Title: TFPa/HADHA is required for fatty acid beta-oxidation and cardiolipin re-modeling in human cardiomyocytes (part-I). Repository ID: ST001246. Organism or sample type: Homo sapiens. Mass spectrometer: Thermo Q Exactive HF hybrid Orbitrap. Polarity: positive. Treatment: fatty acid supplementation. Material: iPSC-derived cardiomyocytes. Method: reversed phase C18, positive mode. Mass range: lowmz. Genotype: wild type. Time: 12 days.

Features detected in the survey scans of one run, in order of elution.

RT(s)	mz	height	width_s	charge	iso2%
30	321.253	4.7e5	4	1	-
30	323.269	5.0e5	2	1	-
30	325.220	4.9e5	11	1	-
30	404.207	3.7e5	2	-	-
30	376.175	3.0e5	2	-	-
30	125.986	2.9e5	12	-	-
30	214.180	2.3e5	2	-	-
30	146.063	1.8e5	8	-	-
31	224.128	2.2e5	2	-	-
32	316.248	1.0e6	2	1	-
32	666.333	5.2e5	2	1	-
32	360.274	2.6e5	2	-	-
32	144.138	3.0e5	2	-	-
33	228.196	2.2e6	3	1	-
33	250.178	6.6e5	3	1	-
33	273.254	6.1e5	3	1	-
33	290.074	4.6e5	2	-	-
33	261.110	4.0e5	2	-	-
33	338.142	3.7e5	2	-	-
33	239.128	3.1e5	2	-	-
33	257.168	2.7e5	2	-	-
33	163.075	2.7e5	2	-	-
33	203.121	2.4e5	2	-	-
33	277.264	2.4e5	2	-	-
33	283.180	2.3e5	4	-	-
33	284.185	2.2e5	2	-	-
33	292.073	2.1e5	2	-	-
33	310.111	1.9e5	2	-	-
33	293.084	1.9e5	2	-	-
34	244.227	7.7e5	2	-	-
34	340.248	3.2e5	3	1	-
34	292.175	1.8e5	2	-	-
34	273.091	2.8e5	2	-	-
34	368.280	2.8e5	3	1	-
34	366.264	2.3e5	10	-	-
35	432.238	4.1e5	2	1	-
35	404.206	3.2e5	2	1	-
35	159.030	3.1e5	12	-	-
35	342.264	2.9e5	2	-	-
35	387.180	2.6e5	2	-	-
35	345.203	2.6e5	3	1	-
35	214.105	2.4e5	10	-	-
35	305.211	2.0e5	2	-	-
36	351.300	4.6e5	2	1	-
36	243.243	2.4e5	2	-	-
36	182.985	2.0e5	2	-	-
36	269.202	6.0e5	4	1	-
36	236.167	4.7e5	11	-	-
36	301.216	3.5e5	2	-	-
36	294.242	3.4e5	3	1	-
36	314.268	3.1e5	2	-	-
36	336.250	3.1e5	2	-	-
36	296.258	2.0e5	6	-	-
37	167.013	2.5e5	9	-	-
37	146.063	1.8e5	4	-	-
37	349.284	1.8e5	2	-	-
37	361.235	2.4e6	2	-	-
37	505.410	1.2e6	3	-	-
37	435.332	9.0e5	2	-	-
37	419.301	4.4e5	3	-	-
38	420.296	1.6e6	2	-	-
38	399.894	1.5e6	2	-	-
38	386.839	1.5e6	2	-	-
38	225.196	1.4e6	2	-	-
38	838.616	1.3e6	2	-	-
39	368.279	1.6e6	2	-	-
40	349.285	3.1e5	1	-	-
40	432.238	1.7e6	2	1	-
40	415.211	1.6e6	2	1	-
40	502.316	3.7e5	2	-	-
40	172.169	1.8e5	1	-	-
41	407.302	2.1e6	2	1	-
41	388.306	9.4e5	2	-	-
41	390.275	4.4e5	2	-	-
41	365.316	1.8e5	1	-	-
42	442.400	9.0e5	2	-	-
42	194.117	5.4e5	51	-	-
42	125.986	2.9e5	32	-	-
42	167.013	2.3e5	28	-	-
42	253.083	1.8e5	2	-	-
42	363.262	1.3e6	2	1	-
42	385.317	7.4e5	2	1	-
42	124.087	4.4e5	64	-	-
42	216.195	2.9e5	2	-	-
43	288.289	7.0e5	3	1	-
43	316.284	1.9e6	2	1	-
43	361.342	1.2e6	2	1	-
43	338.266	1.0e6	2	1	-
43	298.274	6.9e5	3	1	-
43	244.263	2.0e5	2	-	-
44	241.173	1.8e6	2	-	-
44	363.300	2.8e5	3	-	-
44	227.200	2.3e5	2	-	-
44	198.177	2.2e5	37	-	-
44	313.321	1.9e6	1	-	-
44	230.248	8.0e5	2	-	-
44	340.295	7.7e5	2	-	-
44	261.221	5.4e5	2	-	-
44	280.263	3.0e5	2	-	-
44	270.242	3.0e5	2	-	-
44	383.363	3.0e5	3	-	-
44	357.147	2.9e5	2	-	-
44	296.258	2.6e5	2	-	-
44	314.269	2.3e5	3	-	-
44	377.316	2.2e5	2	-	-
44	339.300	2.1e5	1	-	-
44	305.259	1.8e5	2	-	-
45	479.359	1.5e6	2	-	-
45	294.243	7.0e5	2	1	-
45	437.312	6.4e5	2	1	-
45	256.263	5.1e5	1	-	-
45	394.260	2.0e5	1	-	-
45	214.100	5.6e5	11	-	-
47	144.982	4.3e5	23	-	-
47	214.074	2.7e5	9	-	-
48	220.934	2.0e5	106	-	-
48	479.359	6.9e5	3	1	-
49	341.316	8.9e5	5	1	-
49	331.217	5.9e5	5	1	-
49	146.980	2.1e5	73	-	-
49	340.295	1.8e5	4	-	-
50	268.194	1.3e6	27	-	-
50	129.102	4.6e5	26	1	-
50	233.112	3.1e5	8	-	-
50	274.035	2.3e5	3	-	-
51	396.311	1.0e6	4	1	-
52	440.337	1.9e5	4	1	-
53	146.063	1.9e5	19	-	-
54	156.113	7.0e5	17	-	-
54	339.300	1.8e5	8	1	-
54	278.893	1.8e5	60	-	-
54	294.243	4.5e5	9	1	-
56	346.237	2.0e5	3	1	-
56	374.268	1.9e5	3	1	-
57	556.283	1.3e6	3	1	8
57	511.224	9.5e5	3	1	7
57	316.227	5.8e5	3	1	-
57	344.258	5.0e5	3	1	-
57	555.262	3.8e5	3	-	-
57	528.250	1.8e5	3	1	-
57	533.206	5.2e5	3	1	-
57	796.491	2.4e5	3	1	-
57	138.091	2.2e5	41	-	-
58	343.332	2.2e6	4	1	3
58	294.206	4.1e5	2	-	-
58	200.201	4.0e5	3	1	-
58	263.237	2.8e5	3	-	-
58	320.256	1.3e6	3	1	-
58	342.311	3.5e5	4	1	-
59	416.337	1.5e6	4	1	-
59	412.321	4.4e5	3	1	-
60	422.326	1.2e6	5	1	-
60	146.063	2.2e5	51	-	-
60	422.374	1.1e6	3	1	-
61	544.340	6.8e5	3	1	-
62	341.316	1.1e6	5	1	-
62	383.363	2.6e5	3	1	-
62	296.258	2.2e6	5	1	2
62	520.340	6.0e5	3	1	-
62	318.240	5.6e5	4	1	-
62	242.284	2.1e5	3	-	-
63	502.293	3.5e5	3	1	-
63	131.163	4.3e5	2	-	-
64	318.300	5.5e5	3	1	-
64	214.102	6.2e5	28	-	-
65	313.143	6.3e5	2	1	-
65	335.125	1.9e5	2	-	-
65	300.290	6.3e5	3	1	-
65	358.201	5.8e5	2	1	-
65	129.102	4.2e5	5	-	-
65	144.982	3.3e5	8	-	-
67	442.352	1.1e6	4	1	-
67	184.099	6.5e5	2	-	-
67	371.249	4.1e5	2	1	-
67	307.217	3.5e5	3	1	-
67	185.107	3.0e5	2	-	-
67	520.340	3.4e5	3	1	-
67	214.105	3.0e5	2	-	-
68	466.293	9.4e5	3	1	-
68	488.275	2.7e5	3	-	-
69	284.295	7.9e5	3	1	-
70	572.335	7.3e5	3	1	-
70	298.347	2.5e5	2	1	-
70	398.305	1.9e5	2	1	-
70	399.251	2.4e5	2	-	-
70	276.232	2.2e5	3	-	-
71	282.279	1.3e6	3	1	-
71	322.271	1.0e6	3	1	-
71	386.326	2.4e5	3	1	-
71	298.274	1.4e6	2	1	-
71	343.332	6.5e5	2	1	-
71	373.306	5.0e5	3	1	-
71	320.256	3.2e5	2	1	-
72	530.288	8.1e5	3	1	3
72	552.269	2.2e5	2	-	-
72	247.227	5.6e5	2	1	-
72	264.253	2.9e5	3	-	-
74	488.274	1.7e6	3	1	4
74	510.256	8.8e5	3	1	-
74	156.113	8.0e5	11	-	-
